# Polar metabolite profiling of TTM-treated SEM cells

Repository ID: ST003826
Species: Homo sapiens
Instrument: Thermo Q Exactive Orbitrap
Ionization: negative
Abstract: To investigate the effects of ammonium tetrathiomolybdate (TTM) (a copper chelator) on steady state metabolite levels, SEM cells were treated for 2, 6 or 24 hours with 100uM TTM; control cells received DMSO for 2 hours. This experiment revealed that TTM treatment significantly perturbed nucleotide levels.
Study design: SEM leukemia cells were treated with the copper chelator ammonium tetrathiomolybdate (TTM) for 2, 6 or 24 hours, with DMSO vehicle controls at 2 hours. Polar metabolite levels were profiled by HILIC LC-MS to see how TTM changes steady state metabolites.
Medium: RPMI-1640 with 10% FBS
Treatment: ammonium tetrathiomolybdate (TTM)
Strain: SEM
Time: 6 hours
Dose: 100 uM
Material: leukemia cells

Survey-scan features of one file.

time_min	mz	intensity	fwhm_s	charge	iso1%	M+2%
7.50	156.030	3.3e5	18	-	-	-
7.50	196.025	2.7e5	8	-	-	-
7.50	357.046	2.5e5	8	-	-	-
7.51	292.067	1.7e6	18	-	-	-
7.51	189.051	1.3e6	40	-	-	-
7.51	426.034	1.1e6	15	-	-	-
7.51	203.037	9.7e5	15	-	-	-
7.51	616.086	8.2e5	21	-	-	-
7.51	419.034	8.1e5	23	-	-	-
7.51	101.005	7.2e5	38	-	-	-
7.51	194.993	5.3e5	14	-	-	-
7.51	301.084	4.8e5	14	-	-	-
7.51	328.035	4.4e5	12	-	-	-
7.51	278.998	4.0e5	15	-	-	-
7.51	195.029	3.8e5	52	-	-	-
7.51	220.082	3.1e5	9	-	-	-
7.51	224.056	3.0e5	7	-	-	-
7.51	193.071	2.9e5	10	-	-	-
7.51	294.009	2.7e5	15	-	-	-
7.53	175.024	9.7e5	30	-	-	-
7.53	401.123	7.1e5	18	-	-	-
7.53	391.089	4.8e5	28	-	-	-
7.53	286.970	4.6e5	21	-	-	-
7.53	129.055	3.8e5	8	-	-	-
7.53	128.010	3.1e5	20	-	-	-
7.53	200.037	2.9e5	8	-	-	-
7.53	210.040	2.2e5	9	-	-	-
7.55	381.078	3.5e6	20	1	20	-
7.55	377.053	1.6e6	39	-	-	-
7.55	206.030	1.4e6	29	-	-	-
7.55	186.040	1.0e6	14	-	-	-
7.55	400.036	5.4e5	16	-	-	-
7.55	270.061	4.9e5	30	-	-	-
7.55	378.115	4.5e5	10	-	-	-
7.55	176.056	4.4e5	15	-	-	-
7.55	200.028	4.3e5	14	-	-	-
7.55	313.056	4.2e5	24	-	-	-
7.55	286.056	4.1e5	23	-	-	-
7.55	332.975	3.7e5	16	-	-	-
7.55	194.055	3.6e5	8	-	-	-
7.55	300.072	3.6e5	26	-	-	-
7.55	283.045	3.2e5	14	-	-	-
7.57	229.035	2.5e6	18	1	16	-
7.57	297.008	2.3e6	22	-	-	-
7.57	272.088	1.8e6	17	-	-	-
7.57	329.032	1.7e6	12	1	17	-
7.57	173.045	7.6e5	25	-	-	-
7.57	296.012	7.5e5	20	-	-	-
7.57	130.019	4.5e5	17	-	-	-
7.57	166.998	4.4e5	24	-	-	-
7.57	345.082	3.9e5	12	-	-	-
7.57	124.040	3.7e5	16	-	-	-
7.57	354.067	3.6e5	21	-	-	-
7.57	273.024	3.5e5	8	-	-	-
7.57	185.045	3.3e5	10	-	-	-
7.57	202.072	3.0e5	10	-	-	-
7.57	207.996	2.7e5	9	-	-	-
7.57	145.013	2.2e5	8	-	-	-
7.59	131.018	2.2e6	23	-	-	-
7.59	219.023	2.0e6	6	-	-	-
7.59	262.056	1.9e6	18	-	-	-
7.59	172.025	1.5e6	36	-	-	-
7.59	197.009	1.1e6	23	-	-	-
7.59	230.066	9.6e5	14	-	-	-
7.59	391.079	9.4e5	10	-	-	-
7.59	100.040	8.5e5	29	-	-	-
7.59	232.063	8.1e5	16	-	-	-
7.59	393.067	7.1e5	15	-	-	-
7.59	329.051	5.7e5	33	-	-	-
7.59	167.994	5.2e5	17	-	-	-
7.59	401.053	5.0e5	31	-	-	-
7.59	228.051	5.0e5	26	-	-	-
7.59	220.046	4.6e5	28	-	-	-
7.59	170.009	4.4e5	12	-	-	-
7.59	264.044	4.3e5	30	-	-	-
7.59	346.077	3.9e5	13	-	-	-
7.59	274.037	3.9e5	10	-	-	-
7.59	351.093	3.6e5	23	-	-	-
7.59	632.060	2.7e5	9	-	-	-
7.59	388.088	2.6e5	6	-	-	-
7.59	397.007	2.6e5	6	-	-	-
7.61	154.014	3.4e6	29	-	-	-
7.61	407.063	2.8e6	30	1	14	-
7.61	320.043	1.7e6	18	-	-	-
7.61	289.056	1.6e6	24	-	-	-
7.61	333.082	9.4e5	36	-	-	-
7.61	251.040	8.1e5	20	-	-	-
7.61	390.104	7.6e5	32	-	-	-
7.61	237.124	5.6e5	28	-	-	-
7.61	403.088	5.5e5	26	-	-	-
7.61	423.094	5.5e5	23	-	-	-
7.61	229.986	5.1e5	13	-	-	-
7.61	155.035	5.1e5	29	-	-	-
7.61	199.072	4.2e5	16	-	-	-
7.61	122.024	4.2e5	21	-	-	-
7.61	324.065	3.4e5	10	-	-	-
7.61	302.088	3.4e5	26	-	-	-
7.61	358.077	2.7e5	12	-	-	-
7.61	213.004	2.4e5	12	-	-	-
7.63	217.035	3.5e6	20	-	-	-
